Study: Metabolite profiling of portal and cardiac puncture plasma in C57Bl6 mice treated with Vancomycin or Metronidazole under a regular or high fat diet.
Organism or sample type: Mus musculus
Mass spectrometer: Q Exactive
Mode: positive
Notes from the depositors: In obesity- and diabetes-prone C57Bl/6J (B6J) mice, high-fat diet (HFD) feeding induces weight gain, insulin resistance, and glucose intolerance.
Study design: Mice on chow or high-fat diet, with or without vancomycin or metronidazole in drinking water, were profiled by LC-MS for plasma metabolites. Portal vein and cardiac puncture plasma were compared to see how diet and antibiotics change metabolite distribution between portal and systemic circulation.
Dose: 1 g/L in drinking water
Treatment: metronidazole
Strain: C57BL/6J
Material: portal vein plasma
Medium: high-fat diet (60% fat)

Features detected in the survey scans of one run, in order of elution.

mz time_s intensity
135.101 693 2.3e5
102.127 694 1.4e6
128.070 697 1.6e5
75.099 699 4.1e5
75.099 700 4.2e5
167.012 704 8.2e5
185.127 706 3.3e5
369.247 707 1.6e5
171.148 708 5.5e5
171.148 711 5.0e5
171.148 713 5.4e5
146.164 714 1.0e6
171.148 714 5.3e5
163.132 714 7.1e5
171.148 715 5.5e5
75.100 718 3.3e5
135.101 718 2.3e5
167.012 719 7.6e5
79.021 722 2.7e6
100.111 722 1.9e5
100.075 723 1.9e5
171.148 725 5.6e5
167.012 726 7.3e5
135.101 728 2.2e5
167.012 729 7.4e5
171.148 731 5.4e5
171.148 732 5.4e5
163.132 733 6.8e5
171.148 735 5.4e5
100.075 736 1.8e5
167.012 737 7.2e5
171.148 738 5.7e5
167.012 740 7.2e5
143.154 740 3.5e5
171.148 743 5.2e5
81.017 744 1.5e5
171.148 744 5.1e5
75.100 746 3.2e5
171.148 753 5.5e5
135.101 757 2.4e5
171.148 757 5.2e5
79.021 758 2.5e6
171.148 758 5.4e5
100.075 758 1.9e5
171.148 763 5.1e5
79.021 764 2.7e6
167.012 767 6.7e5
135.101 769 2.2e5
167.012 769 6.9e5
163.132 770 6.7e5
171.148 772 5.4e5
279.684 773 2.5e5
125.986 775 7.1e5
171.148 777 5.6e5
167.012 777 7.3e5
171.148 782 5.1e5
75.100 785 3.1e5
79.021 786 2.5e6
79.021 790 2.7e6
100.075 790 1.8e5
158.026 791 1.2e6
125.986 792 7.0e5
171.148 794 5.4e5
135.101 796 2.4e5
79.021 798 2.5e6
135.101 799 2.4e5
167.012 800 6.5e5
125.986 802 6.9e5
79.021 805 2.6e6
75.099 805 3.7e5
171.148 807 5.0e5
167.012 807 6.3e5
79.021 808 2.4e6
79.021 809 2.5e6
75.100 814 3.1e5
79.021 815 2.4e6
171.148 815 5.3e5
167.012 817 6.5e5
79.021 819 2.5e6
171.148 819 5.2e5
143.153 819 3.3e5
79.021 821 2.4e6
79.021 822 2.4e6
171.148 823 5.1e5
132.101 823 1.7e5
167.012 824 6.6e5
135.101 824 2.4e5
79.021 827 2.4e6
79.021 829 2.3e6
129.101 829 2.7e5
129.101 830 3.5e5
143.154 830 3.5e5
79.021 831 2.2e6
135.101 832 2.4e5
102.127 832 1.1e6
163.132 832 7.1e5
79.021 833 2.2e6
125.986 833 6.9e5
102.127 834 1.1e6
79.021 834 2.4e6
135.101 836 2.3e5
75.100 837 3.3e5
79.021 837 2.3e6
132.101 838 1.7e5
167.012 839 6.8e5
171.148 839 5.3e5
102.127 840 1.1e6
171.148 843 4.8e5
167.012 843 6.6e5
102.127 844 1.1e6
135.101 844 2.1e5
79.021 844 2.2e6
79.021 848 2.2e6
171.148 848 4.8e5
135.101 849 2.3e5
79.021 851 2.3e6
171.148 853 5.1e5
167.012 855 6.5e5
79.021 857 2.2e6
79.021 858 2.0e6
79.021 859 2.2e6
163.132 860 7.0e5
79.021 865 2.1e6
79.021 866 2.2e6
171.148 866 5.0e5
75.100 867 3.2e5
79.021 868 2.2e6
167.012 868 7.1e5
163.132 871 7.0e5
171.148 871 4.9e5
79.021 872 2.1e6
100.075 876 2.0e5
125.986 876 7.3e5
167.012 876 6.8e5
79.021 879 1.9e6
171.148 880 5.1e5
100.075 885 1.8e5
79.021 885 2.0e6
125.986 886 7.0e5
171.148 889 4.8e5
79.021 894 2.0e6
167.012 894 6.5e5
143.154 894 3.4e5
171.148 894 5.0e5
171.148 896 4.9e5
79.021 897 2.0e6
79.021 902 2.0e6
167.012 903 6.7e5
135.101 906 2.4e5
167.012 906 7.0e5
125.986 907 6.9e5
79.021 908 1.7e6
171.148 913 5.0e5
79.021 913 2.0e6
100.075 913 1.7e5
206.151 914 7.1e5
100.075 918 1.9e5
79.021 918 1.9e6
259.146 919 2.1e5
100.075 919 1.8e5
163.132 920 7.0e5
171.148 921 5.0e5
167.012 922 6.8e5
79.021 923 1.8e6
167.012 927 6.6e5
171.148 927 4.8e5
102.127 929 1.1e6
79.021 929 1.9e6
167.012 930 6.5e5
79.021 931 1.9e6
79.021 933 1.6e6
79.021 933 1.8e6
79.021 937 1.9e6
182.984 937 1.4e6
163.132 937 7.1e5
125.986 937 6.7e5
79.021 938 1.8e6
171.148 938 5.0e5
171.148 942 4.7e5
143.154 944 3.5e5
167.012 947 6.6e5
125.986 951 6.8e5
110.019 953 1.5e5
167.012 953 6.8e5
79.021 954 1.8e6
75.100 956 3.4e5
167.012 958 6.2e5
79.021 959 1.7e6
